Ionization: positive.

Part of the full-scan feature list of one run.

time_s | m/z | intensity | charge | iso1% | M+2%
4195 | 821.5 | 3.4e5 | - | - | -
4195 | 836.5 | 3.4e5 | - | - | -
4195 | 681.2 | 3.4e5 | - | - | -
4195 | 824.6 | 3.4e5 | - | - | -
4195 | 429.5 | 3.3e5 | - | - | -
4195 | 709.3 | 3.2e5 | - | - | -
4195 | 674.4 | 3.1e5 | - | - | -
4195 | 769.1 | 2.8e5 | - | - | -
4195 | 1036.4 | 2.7e5 | - | - | -
4195 | 651.6 | 2.7e5 | - | - | -
4195 | 859.0 | 2.6e5 | - | - | -
4195 | 446.3 | 2.5e5 | - | - | -
4195 | 920.7 | 2.5e5 | - | - | -
4195 | 506.4 | 2.1e5 | - | - | -
4195 | 534.2 | 2.1e5 | - | - | -
4195 | 794.6 | 2.1e5 | - | - | -
4195 | 489.0 | 2.1e5 | - | - | -
4198 | 854.7 | 4.1e5 | 1 | 58 | -
4198 | 546.5 | 3.7e5 | - | - | -
4198 | 693.7 | 3.4e5 | - | - | -
4198 | 823.8 | 3.3e5 | - | - | -
4198 | 804.0 | 3.3e5 | - | - | -
4198 | 910.7 | 3.2e5 | - | - | -
4198 | 669.7 | 3.2e5 | - | - | -
4198 | 916.2 | 3.1e5 | - | - | -
4198 | 414.3 | 3.1e5 | - | - | -
4198 | 704.6 | 3.0e5 | - | - | -
4198 | 413.1 | 2.9e5 | - | - | -
4198 | 675.3 | 2.9e5 | - | - | -
4198 | 790.8 | 2.7e5 | - | - | -
4198 | 509.2 | 2.6e5 | - | - | -
4198 | 929.1 | 2.3e5 | - | - | -
4198 | 452.3 | 2.2e5 | - | - | -
4201 | 574.0 | 3.8e5 | - | - | -
4201 | 640.1 | 3.8e5 | - | - | -
4201 | 811.5 | 3.6e5 | - | - | -
4201 | 832.7 | 3.2e5 | - | - | -
4201 | 447.4 | 3.1e5 | - | - | -
4201 | 644.7 | 3.0e5 | - | - | -
4201 | 962.3 | 2.6e5 | - | - | -
4201 | 1124.8 | 2.5e5 | - | - | -
4201 | 716.4 | 2.3e5 | - | - | -
4201 | 908.0 | 2.2e5 | - | - | -
4201 | 977.4 | 1.9e5 | - | - | -
4201 | 501.9 | 1.9e5 | - | - | -
4201 | 1056.7 | 1.9e5 | - | - | -
4201 | 809.6 | 1.9e5 | - | - | -
4203 | 791.8 | 4.1e5 | - | - | -
4203 | 919.4 | 4.0e5 | - | - | -
4203 | 657.7 | 3.9e5 | - | - | -
4203 | 401.1 | 3.7e5 | - | - | -
4203 | 1016.9 | 3.6e5 | - | - | -
4203 | 879.1 | 3.3e5 | - | - | -
4203 | 677.6 | 3.0e5 | - | - | -
4203 | 851.6 | 2.9e5 | - | - | -
4203 | 688.6 | 2.9e5 | - | - | -
4203 | 707.1 | 2.7e5 | - | - | -
4203 | 669.0 | 2.6e5 | - | - | -
4203 | 673.0 | 2.6e5 | - | - | -
4203 | 876.1 | 2.5e5 | - | - | -
4203 | 815.0 | 2.1e5 | - | - | -
4203 | 889.9 | 2.0e5 | - | - | -
4205 | 841.0 | 4.2e5 | - | - | -
4205 | 835.9 | 3.9e5 | - | - | -
4205 | 848.4 | 3.7e5 | - | - | -
4205 | 569.3 | 3.5e5 | - | - | -
4205 | 1112.8 | 3.4e5 | - | - | -
4205 | 539.3 | 3.3e5 | - | - | -
4205 | 799.6 | 3.0e5 | - | - | -
4205 | 694.3 | 2.9e5 | - | - | -
4205 | 898.8 | 2.9e5 | - | - | -
4205 | 930.5 | 2.8e5 | - | - | -
4205 | 815.9 | 2.7e5 | - | - | -
4205 | 877.4 | 2.6e5 | - | - | -
4205 | 725.4 | 2.4e5 | - | - | -
4205 | 434.9 | 2.3e5 | - | - | -
4205 | 739.2 | 2.3e5 | - | - | -
4205 | 371.2 | 2.0e5 | - | - | -
4205 | 924.9 | 2.0e5 | - | - | -
4208 | 802.8 | 3.9e5 | 1 | 71 | -
4208 | 684.8 | 3.7e5 | - | - | -
4208 | 649.1 | 3.4e5 | - | - | -
4208 | 882.6 | 3.3e5 | - | - | -
4208 | 424.0 | 2.8e5 | - | - | -
4208 | 810.7 | 2.8e5 | - | - | -
4208 | 526.3 | 2.2e5 | - | - | -
4208 | 667.2 | 2.2e5 | - | - | -
4208 | 814.1 | 2.1e5 | - | - | -
4208 | 1093.5 | 2.0e5 | - | - | -
4210 | 758.0 | 4.1e5 | - | - | -
4210 | 657.0 | 3.9e5 | - | - | -
4210 | 545.4 | 3.6e5 | - | - | -
4210 | 591.2 | 3.4e5 | - | - | -
4210 | 812.0 | 3.3e5 | - | - | -
4210 | 717.6 | 3.2e5 | - | - | -
4210 | 920.3 | 3.1e5 | - | - | -
4210 | 697.6 | 3.0e5 | - | - | -
4210 | 747.7 | 3.0e5 | - | - | -
4210 | 958.5 | 2.9e5 | - | - | -
4210 | 655.8 | 2.9e5 | - | - | -
4210 | 710.8 | 2.9e5 | - | - | -
4210 | 817.8 | 2.9e5 | - | - | -
4210 | 647.9 | 2.7e5 | - | - | -
4210 | 588.3 | 2.6e5 | - | - | -
4210 | 625.2 | 2.4e5 | - | - | -
4210 | 470.4 | 2.0e5 | - | - | -
4210 | 845.5 | 2.0e5 | - | - | -
4210 | 808.5 | 1.9e5 | - | - | -
4213 | 573.3 | 4.1e5 | - | - | -
4213 | 419.1 | 4.0e5 | - | - | -
4213 | 870.7 | 3.9e5 | - | - | -
4213 | 541.2 | 3.8e5 | - | - | -
4213 | 365.0 | 3.3e5 | - | - | -
4213 | 696.5 | 3.0e5 | - | - | -
4213 | 704.9 | 3.0e5 | - | - | -
4213 | 1019.8 | 2.9e5 | - | - | -
4213 | 727.3 | 2.9e5 | - | - | -
4213 | 767.9 | 2.7e5 | - | - | -
4213 | 699.2 | 2.6e5 | - | - | -
4213 | 818.9 | 2.5e5 | - | - | -
4213 | 595.9 | 2.4e5 | - | - | -
4213 | 403.2 | 2.4e5 | - | - | -
4213 | 624.1 | 2.3e5 | - | - | -
4213 | 865.3 | 2.2e5 | - | - | -
4213 | 867.6 | 2.2e5 | - | - | -
4213 | 905.9 | 2.2e5 | - | - | -
4213 | 903.1 | 2.1e5 | - | - | -
4213 | 944.4 | 1.9e5 | - | - | -
4213 | 527.6 | 1.9e5 | - | - | -
4215 | 579.8 | 4.0e5 | - | - | -
4215 | 644.3 | 3.9e5 | - | - | -
4215 | 713.6 | 3.7e5 | - | - | -
4215 | 554.9 | 3.7e5 | - | - | -
4215 | 609.9 | 3.6e5 | - | - | -
4215 | 678.9 | 3.5e5 | - | - | -
4215 | 770.6 | 3.4e5 | - | - | -
4215 | 863.2 | 3.2e5 | - | - | -
4215 | 650.7 | 3.2e5 | - | - | -
4215 | 649.6 | 3.2e5 | - | - | -
4215 | 629.7 | 3.2e5 | - | - | -
4215 | 540.3 | 3.1e5 | - | - | -
4215 | 917.4 | 2.9e5 | - | - | -
4215 | 1051.4 | 2.8e5 | - | - | -
4215 | 873.1 | 2.6e5 | - | - | -
4215 | 437.5 | 2.5e5 | - | - | -
4215 | 723.2 | 2.4e5 | 1 | 74 | -
4215 | 1114.0 | 1.9e5 | - | - | -
4215 | 849.8 | 1.9e5 | - | - | -
4218 | 600.4 | 4.1e5 | - | - | -
4218 | 404.0 | 3.7e5 | - | - | -
4218 | 632.6 | 3.6e5 | - | - | -
4218 | 599.1 | 3.5e5 | - | - | -
4218 | 1057.1 | 3.4e5 | - | - | -
4218 | 766.5 | 3.2e5 | - | - | -
4218 | 412.1 | 2.7e5 | - | - | -
4218 | 663.9 | 2.7e5 | - | - | -
4218 | 801.8 | 2.6e5 | - | - | -
4218 | 703.1 | 2.4e5 | - | - | -
4218 | 674.5 | 2.2e5 | - | - | -
4218 | 887.0 | 2.0e5 | - | - | -
4218 | 1094.5 | 2.0e5 | - | - | -
4221 | 790.3 | 3.3e5 | - | - | -
4221 | 658.2 | 3.1e5 | - | - | -
4221 | 856.4 | 3.0e5 | - | - | -
4221 | 822.9 | 3.0e5 | - | - | -
4221 | 843.7 | 2.8e5 | - | - | -
4221 | 618.6 | 2.7e5 | - | - | -
4221 | 762.3 | 2.7e5 | - | - | -
4221 | 616.8 | 2.7e5 | - | - | -
4221 | 932.0 | 2.7e5 | - | - | -
4221 | 786.4 | 2.4e5 | - | - | -
4221 | 807.9 | 2.2e5 | - | - | -
4221 | 728.7 | 2.2e5 | - | - | -
4221 | 866.0 | 2.0e5 | - | - | -
4221 | 594.3 | 2.0e5 | - | - | -
4221 | 417.6 | 1.9e5 | - | - | -
4221 | 362.0 | 1.9e5 | - | - | -
4224 | 690.8 | 3.9e5 | 1 | 71 | -
4224 | 623.6 | 3.9e5 | - | - | -
4224 | 565.0 | 3.9e5 | - | - | -
4224 | 588.9 | 3.7e5 | - | - | -
4224 | 646.6 | 3.2e5 | - | - | -
4224 | 759.4 | 2.8e5 | - | - | -
4224 | 1034.0 | 2.8e5 | - | - | -
4224 | 532.9 | 2.6e5 | - | - | -
4224 | 700.7 | 2.6e5 | - | - | -
4224 | 726.0 | 2.4e5 | - | - | -
4224 | 912.6 | 2.3e5 | - | - | -
4224 | 781.7 | 2.1e5 | - | - | -
4224 | 490.1 | 2.0e5 | - | - | -
4224 | 431.7 | 2.0e5 | - | - | -
4224 | 872.1 | 2.0e5 | - | - | -
4224 | 416.6 | 2.0e5 | - | - | -
4224 | 795.8 | 1.9e5 | - | - | -
4227 | 787.9 | 4.0e5 | - | - | -
4227 | 852.7 | 3.6e5 | - | - | -
4227 | 565.6 | 3.6e5 | - | - | -
4227 | 619.3 | 3.5e5 | - | - | -
4227 | 601.3 | 3.4e5 | - | - | -
4227 | 628.5 | 3.1e5 | - | - | -
